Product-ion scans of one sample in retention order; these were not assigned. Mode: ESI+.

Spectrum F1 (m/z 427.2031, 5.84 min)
427.2032; 999
425.2092; 19
386.1725; 23
385.1677; 75
367.1930; 20
347.2404; 42
303.2155; 22
267.0977; 15
255.0996; 22
237.0934; 26
221.0928; 13
209.0564; 13
197.0496; 13
195.0727; 24
193.0551; 15
181.0542; 18
179.0787; 29
179.0430; 17
173.0494; 26
151.0684; 18
144.9019; 19
142.9046; 237
123.0436; 22
123.0073; 29
122.0406; 13
113.0196; 13
105.0286; 15
99.0013; 17

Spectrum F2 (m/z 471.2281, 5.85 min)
471.2311; 999
469.3787; 14
469.3082; 91
427.2056; 17
393.2812; 9
392.2743; 12
391.2708; 34
363.1646; 32
339.1286; 11
311.1339; 10
307.0947; 58
279.1051; 8
253.0819; 11
251.1037; 8
251.0266; 72
223.0701; 8
209.0601; 10
207.1082; 9
197.0483; 12
195.0698; 8
181.0535; 10
160.9169; 23
142.9047; 162
138.0587; 8
124.9815; 13
124.0513; 19
123.0053; 15
111.0049; 8

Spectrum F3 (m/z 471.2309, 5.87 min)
471.2310; 999
469.3085; 29
469.2368; 12
392.2776; 14
391.2688; 52
363.1577; 21
351.2757; 9
307.0947; 33
303.2168; 11
251.0250; 57
209.0570; 8
197.0547; 8
179.0416; 9
160.9180; 14
142.9049; 178

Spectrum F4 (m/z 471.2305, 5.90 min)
471.2311; 999
469.3055; 26
392.2720; 8
391.2689; 33
385.1685; 7
363.1612; 25
351.2705; 6
325.1432; 6
307.0977; 18
251.0266; 31
237.0865; 6
209.0534; 10
181.0583; 6
160.9192; 10
144.8984; 5
142.9047; 132
123.0050; 8

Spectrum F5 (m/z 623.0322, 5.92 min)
623.0329; 922
621.4086; 49
559.0170; 43
558.0117; 325
541.0048; 105
540.0039; 999
493.9942; 41
477.9863; 335
476.9948; 43
475.9856; 236
455.9786; 233
415.9648; 150
413.9680; 111
413.3149; 68
395.9559; 50
393.9601; 178
373.9579; 48
351.9473; 89
331.9411; 137
289.9266; 94
287.9278; 49
269.9208; 52
137.0208; 41
125.9561; 44

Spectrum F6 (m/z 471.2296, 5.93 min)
471.2299; 999
469.3077; 50
392.2720; 19
391.2708; 42
385.1659; 21
363.1599; 24
351.2766; 17
307.0948; 51
303.2090; 15
269.0351; 10
267.0999; 12
255.0976; 10
251.0255; 62
235.1096; 10
223.1083; 9
209.0527; 16
205.0578; 11
195.0740; 14
181.0570; 17
179.0388; 10
160.9238; 11
158.1194; 12
144.0156; 14
142.9047; 217
124.0477; 15
123.0047; 23

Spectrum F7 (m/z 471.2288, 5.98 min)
471.2306; 999
469.3770; 33
469.3085; 175
469.2405; 38
392.3381; 21
391.2728; 32
385.1638; 23
363.1570; 101
307.0943; 62
283.1005; 24
281.1197; 37
251.0287; 111
237.0845; 49
223.0723; 23
210.0594; 22
195.0746; 32
193.0930; 21
193.0533; 22
181.0553; 30
179.0779; 23
179.0405; 42
173.0486; 20
142.9050; 160
137.0251; 29
123.0790; 22
123.0045; 69
115.0360; 20
107.0072; 24

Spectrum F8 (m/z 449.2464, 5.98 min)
447.2882; 174
447.2511; 76
446.3144; 79
395.1533; 47
391.2383; 58
391.2044; 59
370.2877; 142
369.2857; 999
367.1722; 43
365.1827; 40
295.1362; 48
293.1170; 42
263.1448; 43
237.1246; 58
237.0863; 52
209.0538; 51
207.0714; 71
195.0733; 73
193.0596; 40
181.0521; 45
137.0240; 81
123.0048; 66
109.0252; 56

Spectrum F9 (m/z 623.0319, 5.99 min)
623.0323; 999
621.4139; 88
558.0135; 448
541.0020; 98
540.0028; 879
494.0011; 51
477.9853; 288
475.9851; 177
458.3492; 52
457.9743; 77
457.3439; 137
455.9793; 161
415.9680; 143
413.9631; 133
413.3195; 70
395.9521; 85
393.9587; 190
373.9548; 48
351.9498; 56
337.1483; 41
331.9394; 72
311.1307; 44
290.9114; 62
269.9155; 59
181.0536; 41
137.0240; 45
125.9536; 43
123.0045; 46

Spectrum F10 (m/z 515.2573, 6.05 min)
515.2592; 999
513.4141; 42
513.3434; 43
513.2510; 40
512.2855; 26
435.2893; 34
395.2993; 38
369.1847; 31
363.1626; 60
325.1532; 26
311.1300; 27
307.0924; 38
283.0928; 31
269.1147; 31
255.1023; 49
253.1200; 37
237.0879; 69
209.0522; 60
197.0522; 44
195.1176; 31
195.0737; 35
183.0324; 29
181.0539; 74
173.0510; 36
142.9033; 105
137.0230; 72
123.0039; 65
121.0245; 28

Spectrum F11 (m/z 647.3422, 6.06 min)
647.3415; 999
645.4943; 19
608.4115; 10
567.3759; 13
560.2944; 7
559.2844; 18
528.3865; 11
527.3845; 34
501.3661; 7
343.1561; 7
341.1397; 7
335.2062; 9
329.1404; 11
323.1322; 7
309.1550; 6
295.1332; 8
293.1185; 9
283.0975; 9
255.1045; 10
237.0830; 11
221.0948; 7
209.0537; 7
193.0556; 7
183.0339; 7
179.0390; 7
173.0520; 10
165.0624; 7
137.0206; 9

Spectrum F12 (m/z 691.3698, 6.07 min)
691.3702; 999
689.5051; 17
689.4151; 8
689.3654; 10
688.5902; 6
688.4313; 8
605.3112; 6
604.3166; 8
603.3193; 27
589.4225; 7
571.4182; 31
519.2672; 6
387.1957; 6
385.1822; 6
381.1749; 6
341.1468; 6
329.1400; 6
293.1143; 10
279.1054; 7
271.0940; 9
255.0985; 12
253.0858; 6
237.0866; 14
223.0733; 6
197.0526; 11
191.0421; 6
181.0556; 8
123.0048; 10

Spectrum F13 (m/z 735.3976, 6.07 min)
735.3970; 999
733.5309; 12
733.4006; 8
679.4653; 13
650.3393; 7
648.3411; 7
647.3425; 31
635.4553; 14
633.4519; 10
615.4453; 8
551.3245; 8
501.3724; 7
427.2101; 8
419.1913; 8
413.2828; 8
380.2433; 7
375.2042; 7
365.1765; 9
363.1585; 7
359.1508; 7
341.1466; 7
277.1225; 7
269.1167; 7
211.0695; 8
202.1536; 10
193.0603; 7
123.0048; 7
107.9275; 9

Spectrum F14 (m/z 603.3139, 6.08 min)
603.3146; 999
601.4785; 43
601.3522; 26
600.5488; 21
519.2770; 19
515.2581; 21
484.3695; 32
483.3657; 60
403.1946; 16
349.1478; 15
343.1650; 20
329.1395; 29
323.1375; 17
319.1380; 15
293.1612; 15
291.1017; 18
281.1169; 15
255.1009; 17
211.0710; 17
197.0521; 34
195.0705; 29
181.0549; 15
179.0424; 16
165.0589; 17
165.0232; 24
137.0200; 20
124.0509; 18
123.0048; 34

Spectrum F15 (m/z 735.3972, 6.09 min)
735.3973; 999
733.5473; 10
733.4803; 5
733.4112; 10
649.3481; 8
647.3359; 18
635.4661; 11
616.4682; 6
615.4443; 18
474.3771; 6
433.2872; 6
419.1801; 9
415.1816; 6
413.2914; 10
411.1879; 5
383.2073; 8
383.1609; 7
329.1361; 10
309.1506; 7
297.1084; 6
237.0895; 5
209.0540; 7
195.0728; 9
183.0347; 7
181.0530; 16
153.0639; 7
144.0693; 6
123.0043; 7

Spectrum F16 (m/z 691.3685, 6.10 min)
691.3702; 999
689.5958; 9
689.5125; 11
689.3656; 8
688.4674; 7
603.3163; 20
587.4061; 7
571.4108; 33
495.2610; 10
371.1529; 8
365.1829; 9
339.1230; 8
337.1441; 6
311.1343; 9
307.1013; 8
295.1395; 7
293.1138; 8
253.1240; 10
249.0900; 8
241.0734; 7
210.0625; 8
209.0612; 10
207.0720; 7
197.0542; 6
165.0575; 6
155.0700; 7
139.0412; 7
123.0049; 16

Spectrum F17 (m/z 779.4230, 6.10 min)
779.4242; 999
777.5778; 25
777.3864; 10
691.3758; 21
679.4856; 24
677.4954; 13
659.4707; 9
649.3467; 9
551.3224; 9
519.2532; 9
477.2011; 9
441.2042; 10
425.2009; 10
419.1936; 9
417.2109; 9
409.1683; 9
395.1965; 10
387.1895; 11
383.1929; 11
369.1712; 9
357.1506; 8
253.1217; 9
209.0500; 12
197.0506; 11
123.0039; 11
122.0610; 23
118.0810; 11
116.1097; 11

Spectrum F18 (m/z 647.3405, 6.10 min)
647.3427; 999
645.4861; 41
644.4751; 17
559.2792; 33
527.3845; 62
405.2878; 16
395.2170; 21
371.1984; 17
365.1855; 27
341.1439; 28
333.1896; 21
311.1299; 25
305.1196; 16
267.1057; 28
251.1009; 29
239.0761; 19
237.0877; 51
221.0906; 19
211.0702; 19
209.0533; 19
197.0550; 33
195.0807; 16
181.0582; 27
139.0391; 21
137.0977; 17
123.0043; 86
122.0571; 20
97.0222; 35

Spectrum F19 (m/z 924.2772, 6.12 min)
446.1146; 59
445.1137; 118
431.0777; 77
430.0823; 148
429.0807; 372
415.0267; 45
373.0756; 114
372.0909; 150
371.0908; 450
361.0146; 86
360.0180; 157
359.0170; 501
357.0565; 184
356.0585; 367
355.0575; 999
341.0038; 55
303.0034; 47
301.0448; 62
300.0465; 124
299.0455; 408
297.0646; 84
285.9920; 47
284.9931; 189
281.0340; 56
239.0735; 62
225.0210; 87
223.0399; 205
167.0257; 90

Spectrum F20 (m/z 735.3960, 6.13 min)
735.3962; 999
733.5441; 37
733.3682; 20
647.3469; 34
616.4462; 19
615.4443; 28
608.4003; 14
607.3763; 14
495.2647; 25
475.2147; 14
416.1868; 15
411.2054; 28
401.1711; 14
397.1783; 19
381.1809; 24
369.1442; 16
365.1763; 23
295.1312; 14
251.0988; 14
237.0908; 14
209.0499; 27
193.0550; 22
181.0556; 20
153.0231; 26
137.0230; 37
135.0396; 16
124.0491; 17
123.0017; 22

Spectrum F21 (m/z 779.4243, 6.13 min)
779.4246; 999
777.5719; 47
692.3719; 27
691.3572; 20
677.4901; 19
663.4515; 20
554.3711; 18
551.3376; 23
519.2556; 21
495.2583; 29
461.2070; 18
439.1837; 24
419.3107; 27
367.1937; 22
309.1573; 18
255.0990; 26
237.0876; 23
223.0703; 21
211.0672; 28
207.0739; 25
133.0521; 19
123.0036; 30
122.0589; 55
118.0836; 55
117.0530; 22
116.1054; 41
111.0405; 19
104.0651; 20

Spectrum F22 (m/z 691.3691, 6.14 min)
691.3703; 999
689.5240; 36
689.4540; 38
689.3433; 27
571.4217; 41
421.2122; 34
407.1872; 21
350.2607; 25
339.1599; 23
337.1481; 26
335.1687; 21
329.1501; 34
313.1416; 29
295.1378; 20
293.1126; 23
287.1083; 21
275.1500; 20
267.1021; 25
255.1003; 26
230.1235; 24
223.0676; 30
219.1115; 24
211.0724; 24
197.0526; 33
190.0322; 20
181.0513; 30
169.0538; 24
127.0398; 21

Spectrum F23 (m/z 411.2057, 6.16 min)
411.2083; 999
409.2156; 55
409.1856; 26
372.1575; 32
371.1508; 117
349.1824; 29
331.2432; 53
279.1315; 26
263.1115; 28
253.0900; 25
238.0902; 29
237.0902; 81
235.1063; 29
223.0735; 119
221.0920; 40
209.0553; 57
193.0546; 25
181.0539; 54
179.0783; 29
179.0398; 36
167.0756; 36
163.0384; 36
153.0190; 29
142.9040; 542
138.0302; 34
123.0787; 26
123.0041; 69
121.0626; 26

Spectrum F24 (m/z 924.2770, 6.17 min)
922.0179; 75
446.1113; 88
445.1126; 89
430.0834; 63
429.0797; 308
375.0729; 58
374.0757; 71
373.0721; 228
372.0912; 140
371.0902; 424
361.0131; 184
360.0177; 159
359.0178; 432
357.0560; 310
356.0549; 335
355.0573; 999
303.0053; 62
300.0483; 161
299.0439; 438
297.0674; 89
286.9905; 93
284.9941; 100
239.0712; 80
225.0204; 58
223.0400; 180
195.0734; 59
181.0552; 65
167.0255; 150

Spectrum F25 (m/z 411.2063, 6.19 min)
411.2065; 999
409.2165; 93
371.1516; 129
331.2455; 52
253.0822; 24
239.0941; 26
238.0932; 25
237.0881; 60
225.0528; 27
223.0688; 86
221.0916; 70
209.0537; 45
195.0739; 42
183.0337; 30
181.0558; 76
179.0764; 42
179.0424; 29
177.0617; 35
160.9150; 67
144.9026; 45
142.9048; 576
137.0224; 54
135.0829; 29
123.0425; 28
123.0070; 33

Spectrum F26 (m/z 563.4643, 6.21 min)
561.4072; 273
560.5181; 130
481.2269; 69
395.1584; 80
335.1689; 72
333.1539; 68
319.1716; 75
310.2929; 142
307.0959; 63
291.1440; 78
283.0954; 71
282.2605; 200
267.1037; 74
251.1034; 93
238.0952; 139
237.0893; 721
209.0919; 999
197.0480; 107
193.0567; 151
191.0784; 64
181.0200; 133
179.0383; 84
163.0439; 88
153.0202; 133
139.0395; 82
137.0242; 89
123.0046; 109
122.0587; 94

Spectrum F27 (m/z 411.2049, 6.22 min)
411.2071; 999
409.2459; 67
409.2055; 79
372.1543; 57
371.1531; 236
352.1740; 67
351.1637; 125
349.1867; 64
339.1256; 73
337.1876; 56
337.1485; 64
335.1772; 56
309.1500; 59
295.1338; 99
279.1373; 115
269.1639; 57
251.0678; 78
237.0874; 171
193.0584; 105
191.0791; 74
181.0568; 70
179.0757; 112
179.0407; 77
165.0592; 74
160.9184; 88
142.9051; 507
137.0214; 83
123.0036; 77

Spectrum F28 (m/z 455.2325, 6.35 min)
455.2354; 999
453.2231; 31
452.2539; 19
375.2753; 31
371.1480; 54
351.1622; 25
325.1508; 36
309.1118; 25
307.1401; 18
283.1081; 27
267.0984; 46
253.1178; 18
253.0822; 27
239.0661; 28
223.0691; 44
209.0578; 44
197.0520; 27
195.0734; 35
193.0974; 18
193.0559; 37
183.0359; 22
179.0362; 22
165.0225; 21
149.0240; 19
142.9055; 164
137.0214; 37
123.0034; 80
110.9698; 22

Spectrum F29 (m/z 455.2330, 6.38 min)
455.2364; 999
453.2354; 46
453.1973; 54
391.2009; 27
375.2715; 45
371.1529; 82
325.1520; 40
323.1699; 27
307.1326; 50
295.0970; 29
283.0954; 26
267.1019; 60
237.0880; 46
233.0896; 27
210.0611; 29
209.0883; 33
209.0539; 72
197.0699; 28
195.0710; 60
193.0614; 39
191.0390; 28
183.0310; 30
179.0361; 39
142.9044; 191
124.0483; 26
123.0422; 36
123.0056; 60
122.0573; 32

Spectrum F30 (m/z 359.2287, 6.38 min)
359.2285; 999
357.2459; 84
357.1417; 51
268.2862; 28
215.0073; 29
209.0544; 29
153.0602; 37
139.0426; 35
138.0300; 28
123.0053; 32
109.0269; 35
98.9983; 33
87.9801; 37

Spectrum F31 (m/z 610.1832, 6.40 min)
420.9930; 77
419.9878; 95
418.9846; 166
415.0316; 136
400.9728; 82
373.0700; 102
357.0549; 162
356.0600; 220
355.0576; 999
303.0003; 117
300.0469; 146
299.0465; 457
285.9964; 103
284.9908; 400
251.1085; 114
241.0692; 95
240.0757; 184
239.0741; 636
237.0878; 81
235.1050; 78
221.0597; 86
195.0706; 84
181.0546; 108
167.0249; 323
149.0123; 82
123.0042; 118
91.0139; 142
72.9990; 86

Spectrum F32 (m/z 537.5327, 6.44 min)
497.2749; 60
397.3222; 44
363.1613; 64
299.2883; 160
283.2656; 206
282.2616; 999
281.2765; 144

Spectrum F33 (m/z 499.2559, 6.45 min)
497.4690; 173
497.2757; 784
497.2345; 226
441.2019; 211
420.3044; 133
419.3055; 428
353.1834; 113
325.1441; 132
311.1237; 136
295.1366; 177
255.0961; 127
253.1199; 172
251.1024; 116
239.0675; 119
237.0846; 216
235.1092; 350
223.0691; 196
210.0576; 184
209.0561; 414
193.0565; 152
183.0353; 124
179.0421; 131
177.0601; 116
173.0500; 147
142.9044; 999
124.0082; 115
123.0407; 163
123.0041; 574

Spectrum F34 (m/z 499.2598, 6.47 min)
499.2625; 999
497.4681; 33
497.2740; 177
441.2120; 35
419.2971; 28
323.1352; 25
311.1358; 20
295.1409; 26
267.1005; 41
265.1234; 22
255.1016; 35
251.1064; 25
237.1222; 21
237.0889; 84
235.1063; 27
223.0726; 35
209.0895; 20
209.0555; 43
207.0355; 20
197.0538; 57
193.0578; 24
181.0554; 38
165.0250; 31
142.9032; 117
137.0242; 39
135.0446; 23
124.0490; 22
123.0047; 74

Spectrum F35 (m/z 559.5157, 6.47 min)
559.5146; 999
557.4379; 65
557.2879; 23
520.2646; 20
519.2623; 31
335.1377; 20
329.1459; 29
313.1493; 27
312.1263; 19
311.1720; 23
293.1189; 21
269.1220; 21
267.1029; 39
253.1219; 28
251.1096; 47
237.0871; 20
235.1126; 55
211.0681; 28
209.0493; 32
207.0744; 22
197.0515; 30
193.0554; 30
135.0426; 23
132.9512; 27
123.0040; 86
113.0215; 21
101.0203; 23
88.0679; 50

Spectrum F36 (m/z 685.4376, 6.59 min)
685.5790; 5
685.4373; 999

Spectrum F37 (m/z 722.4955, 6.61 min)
686.4411; 216
685.4374; 999
664.4589; 91
663.4544; 201
608.3932; 138
607.3914; 346
552.3298; 134
551.3259; 401
496.2639; 93
495.2610; 314
439.1946; 55

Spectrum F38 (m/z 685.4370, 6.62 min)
685.4371; 999

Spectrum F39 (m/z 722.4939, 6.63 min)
686.4413; 211
685.4372; 999
664.4589; 116
663.4543; 238
608.3938; 162
607.3903; 397
552.3293; 172
551.3255; 448
496.2646; 125
495.2607; 399
439.1956; 74

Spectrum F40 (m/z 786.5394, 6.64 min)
664.4580; 61
663.4546; 137
608.3928; 83
607.3899; 197
552.3289; 75
551.3246; 210
496.2652; 56
495.2608; 142
124.0498; 493
123.0613; 107
122.0587; 999

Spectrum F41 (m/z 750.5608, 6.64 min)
664.4563; 84
663.4521; 169
608.3953; 123
607.3895; 288
552.3280; 93
551.3267; 298
496.2630; 53
495.2609; 236
89.0727; 103
88.0677; 999
86.0518; 92

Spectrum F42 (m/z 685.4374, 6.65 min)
685.4374; 999

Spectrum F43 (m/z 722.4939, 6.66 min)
686.4406; 222
685.4370; 999
664.4580; 95
663.4554; 205
608.3936; 157
607.3907; 398
552.3295; 166
551.3260; 452
496.2647; 124
495.2611; 408
439.1961; 72

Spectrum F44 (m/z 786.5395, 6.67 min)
664.4611; 53
663.4553; 131
608.3950; 73
607.3917; 175
552.3290; 88
551.3266; 191
496.2676; 47
495.2617; 145
124.0497; 495
123.0616; 118
122.0590; 999

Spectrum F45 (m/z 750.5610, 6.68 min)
663.4550; 60
608.3901; 57
607.3894; 212
552.3284; 65
551.3282; 217
496.2669; 44
495.2675; 83
88.0682; 999
86.0520; 56
84.0350; 50

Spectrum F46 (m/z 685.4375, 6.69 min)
685.4376; 999

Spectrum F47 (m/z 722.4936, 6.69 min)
686.4410; 192
685.4373; 999
664.4589; 85
663.4551; 162
608.3932; 127
607.3913; 291
552.3293; 135
551.3254; 369
496.2644; 94
495.2612; 332
439.1963; 63

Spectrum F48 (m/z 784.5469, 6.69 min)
663.4565; 64
608.3936; 46
607.3907; 104
552.3294; 62
551.3273; 100
495.2607; 107
124.0499; 297
123.0619; 99
122.0588; 999
118.0845; 44

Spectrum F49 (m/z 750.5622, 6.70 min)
747.5954; 53
664.4591; 64
663.4522; 121
608.3904; 72
607.3867; 176
552.3266; 81
551.3281; 133
496.2653; 73
495.2635; 288
391.2016; 68
343.1572; 58
337.1533; 55
329.1453; 85
325.1124; 45
311.1341; 56
271.0884; 48
261.0875; 50
255.1000; 42
251.0668; 78
239.0695; 58
235.1136; 51
195.0740; 46
183.0332; 42
123.0046; 68
89.0709; 62
88.0679; 999
88.0307; 49
86.0513; 208

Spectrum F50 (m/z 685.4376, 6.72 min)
685.4372; 999
683.4393; 7

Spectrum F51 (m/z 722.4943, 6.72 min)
686.4407; 207
685.4378; 999
664.4575; 77
663.4537; 164
608.3954; 109
607.3923; 274
552.3303; 125
551.3267; 340
496.2628; 90
495.2606; 289
439.1962; 48

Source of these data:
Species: Pseudo-nitzschia multistriata
Instrument: impact HD
Material: culture supernatant (exometabolome)
Extract: methanol; C18 solid phase extraction
Project: Pseudo-nitzschia multistriata
